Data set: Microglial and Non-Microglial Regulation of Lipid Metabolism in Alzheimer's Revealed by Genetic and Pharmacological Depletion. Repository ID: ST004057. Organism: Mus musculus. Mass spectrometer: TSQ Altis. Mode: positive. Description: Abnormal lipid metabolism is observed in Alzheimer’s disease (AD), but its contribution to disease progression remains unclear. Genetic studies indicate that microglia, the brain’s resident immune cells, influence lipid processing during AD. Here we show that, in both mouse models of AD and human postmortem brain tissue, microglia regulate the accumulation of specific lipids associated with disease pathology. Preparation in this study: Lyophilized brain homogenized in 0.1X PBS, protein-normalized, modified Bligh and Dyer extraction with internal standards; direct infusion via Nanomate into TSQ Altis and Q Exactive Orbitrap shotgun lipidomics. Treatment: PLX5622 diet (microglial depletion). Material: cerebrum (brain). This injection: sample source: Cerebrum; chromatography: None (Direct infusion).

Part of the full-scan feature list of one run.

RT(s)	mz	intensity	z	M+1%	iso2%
378	666.3	2.3e5	-	-	-
378	640.8	2.3e5	-	-	-
378	642.9	1.7e5	-	-	-
378	882.9	2.8e5	-	-	-
378	919.9	2.6e5	-	-	-
378	996.4	2.5e5	-	-	-
378	937.0	2.4e5	-	-	-
378	634.5	2.3e5	-	-	-
380	613.5	2.8e5	-	-	-
380	998.2	2.8e5	-	-	-
380	878.0	2.8e5	-	-	-
380	648.3	2.8e5	-	-	-
380	991.8	2.6e5	-	-	-
380	903.1	2.6e5	-	-	-
381	893.2	2.6e5	-	-	-
381	978.7	2.6e5	-	-	-
381	677.9	2.6e5	1	56	-
381	953.5	2.5e5	-	-	-
381	989.1	2.2e5	-	-	-
382	664.3	2.8e5	-	-	-
382	906.1	2.7e5	-	-	-
382	604.6	2.6e5	-	-	-
382	910.9	2.5e5	-	-	-
382	948.1	2.3e5	-	-	-
382	904.9	2.7e5	-	-	-
382	981.1	2.3e5	-	-	-
383	611.8	2.4e5	-	-	-
383	671.8	2.2e5	-	-	-
384	609.4	2.6e5	-	-	-
384	992.9	2.5e5	-	-	-
384	689.8	2.5e5	-	-	-
384	668.6	2.1e5	-	-	-
385	931.9	2.7e5	-	-	-
385	640.4	2.4e5	-	-	-
385	876.1	2.4e5	-	-	-
385	611.2	2.3e5	-	-	-
386	615.0	2.8e5	-	-	-
386	885.1	2.4e5	-	-	-
386	995.1	2.4e5	-	-	-
386	916.3	2.8e5	-	-	-
386	947.0	2.4e5	-	-	-
386	616.7	2.4e5	-	-	-
386	608.6	2.0e5	-	-	-
386	643.3	1.9e5	-	-	-
387	928.2	2.7e5	-	-	-
387	927.3	2.6e5	-	-	-
387	995.5	2.6e5	-	-	-
387	616.4	2.6e5	-	-	-
387	644.6	2.2e5	-	-	-
387	685.8	1.9e5	-	-	-
387	650.2	1.9e5	-	-	-
388	865.4	2.8e5	-	-	-
388	961.2	2.6e5	1	96	-
388	940.2	2.5e5	-	-	-
388	635.2	2.4e5	-	-	-
389	895.8	2.9e5	-	-	-
389	867.9	2.7e5	-	-	-
389	627.5	2.5e5	-	-	-
390	662.8	2.9e5	-	-	-
390	931.5	2.8e5	-	-	-
390	966.0	2.7e5	-	-	-
390	638.3	2.5e5	-	-	-
390	626.4	2.4e5	-	-	-
390	612.8	2.4e5	-	-	-
390	642.9	1.6e5	-	-	-
391	639.5	2.4e5	-	-	-
392	873.8	2.8e5	-	-	-
392	932.7	2.7e5	-	-	-
392	956.7	2.7e5	-	-	-
392	963.5	2.4e5	-	-	-
392	659.7	2.1e5	-	-	-
393	977.3	2.5e5	-	-	-
393	975.3	2.1e5	-	-	-
394	935.3	2.8e5	-	-	-
394	993.2	2.7e5	-	-	-
394	635.9	2.5e5	-	-	-
394	634.0	2.1e5	-	-	-
394	663.8	2.1e5	-	-	-
394	983.5	2.8e5	1	74	-
394	891.0	2.5e5	-	-	-
394	995.2	2.4e5	-	-	-
394	689.8	2.4e5	-	-	-
395	979.5	2.8e5	-	-	-
395	886.2	2.4e5	-	-	-
395	664.8	2.3e5	-	-	-
395	955.2	2.2e5	-	-	-
396	964.8	2.8e5	-	-	-
396	982.7	2.7e5	-	-	-
396	977.8	2.7e5	-	-	-
396	608.2	1.8e5	-	-	-
397	953.8	2.8e5	-	-	-
397	936.2	2.7e5	-	-	-
397	976.7	2.6e5	-	-	-
397	605.9	2.5e5	-	-	-
397	660.8	2.4e5	-	-	-
397	665.8	2.1e5	-	-	-
398	657.3	2.8e5	-	-	-
398	677.9	2.8e5	-	-	-
398	967.8	2.7e5	-	-	-
398	645.1	2.5e5	-	-	-
398	994.2	2.5e5	-	-	-
398	619.9	2.1e5	-	-	-
398	923.9	2.8e5	-	-	-
398	678.8	2.6e5	-	-	-
398	714.1	2.4e5	-	-	-
398	905.9	2.2e5	-	-	-
399	950.2	2.6e5	-	-	-
399	992.1	2.3e5	-	-	-
399	991.3	2.3e5	-	-	-
400	912.1	2.8e5	-	-	-
400	986.6	2.5e5	-	-	-
400	962.2	2.3e5	-	-	-
400	639.7	2.1e5	-	-	-
401	892.2	2.8e5	-	-	-
401	995.6	2.5e5	-	-	-
401	611.6	2.1e5	-	-	-
401	638.0	2.0e5	-	-	-
402	978.3	2.8e5	-	-	-
402	935.3	2.7e5	-	-	-
402	620.4	2.4e5	-	-	-
402	662.5	2.5e5	-	-	-
402	982.1	2.3e5	-	-	-
402	997.7	2.2e5	-	-	-
402	670.9	1.8e5	-	-	-
403	606.4	2.3e5	-	-	-
403	993.0	2.0e5	-	-	-
403	612.2	1.9e5	-	-	-
404	706.8	2.4e5	-	-	-
404	643.6	2.4e5	-	-	-
404	996.3	2.3e5	-	-	-
405	971.9	2.8e5	-	-	-
405	686.3	2.7e5	-	-	-
405	956.1	2.4e5	-	-	-
405	634.9	2.2e5	-	-	-
405	614.5	2.2e5	-	-	-
405	610.7	1.6e5	-	-	-
406	602.7	2.7e5	-	-	-
406	953.6	2.7e5	-	-	-
406	945.5	2.5e5	-	-	-
406	658.6	2.5e5	-	-	-
406	705.9	2.2e5	-	-	-
406	642.4	2.1e5	-	-	-
406	971.5	2.8e5	-	-	-
406	646.6	2.7e5	-	-	-
406	639.4	2.6e5	-	-	-
406	618.0	2.3e5	-	-	-
406	931.3	2.2e5	-	-	-
406	619.8	2.2e5	-	-	-
407	648.6	2.8e5	1	67	-
407	996.6	2.7e5	-	-	-
407	981.1	2.7e5	-	-	-
407	945.0	2.6e5	-	-	-
407	657.6	2.6e5	-	-	-
407	932.1	2.5e5	-	-	-
407	907.0	2.4e5	-	-	-
407	975.9	2.4e5	-	-	-
408	967.6	2.8e5	-	-	-
408	604.1	2.8e5	-	-	-
408	985.3	2.8e5	-	-	-
408	965.3	2.6e5	-	-	-
408	686.5	2.5e5	-	-	-
409	616.6	2.3e5	-	-	-
409	600.8	2.3e5	-	-	-
409	655.8	2.2e5	-	-	-
409	639.7	2.1e5	-	-	-
410	642.1	1.7e5	-	-	-
410	917.0	2.8e5	-	-	-
410	618.5	2.7e5	-	-	-
410	907.6	2.5e5	-	-	-
411	639.0	2.7e5	-	-	-
411	968.0	2.6e5	-	-	-
411	990.9	2.6e5	-	-	-
411	927.0	2.5e5	-	-	-
411	973.8	2.3e5	-	-	-
411	672.4	2.0e5	-	-	-
412	977.4	2.8e5	1	91	-
412	875.1	2.7e5	-	-	-
412	640.5	2.2e5	-	-	-
413	690.5	2.8e5	-	-	-
413	665.5	2.3e5	-	-	-
414	676.8	2.6e5	-	-	-
414	958.1	2.5e5	-	-	-
414	720.0	2.8e5	-	-	-
414	982.0	2.7e5	-	-	-
414	715.0	2.6e5	-	-	-
414	939.8	2.5e5	-	-	-
414	995.3	2.4e5	-	-	-
414	606.8	2.4e5	-	-	-
414	634.0	2.4e5	-	-	-
415	951.6	2.9e5	-	-	-
415	933.0	2.8e5	-	-	-
415	935.6	2.7e5	-	-	-
415	880.0	2.4e5	-	-	-
415	660.8	2.1e5	-	-	-
416	623.7	2.8e5	-	-	-
416	957.7	2.7e5	-	-	-
416	644.3	2.3e5	-	-	-
416	626.2	2.0e5	-	-	-
417	657.2	2.7e5	-	-	-
417	934.9	2.6e5	-	-	-
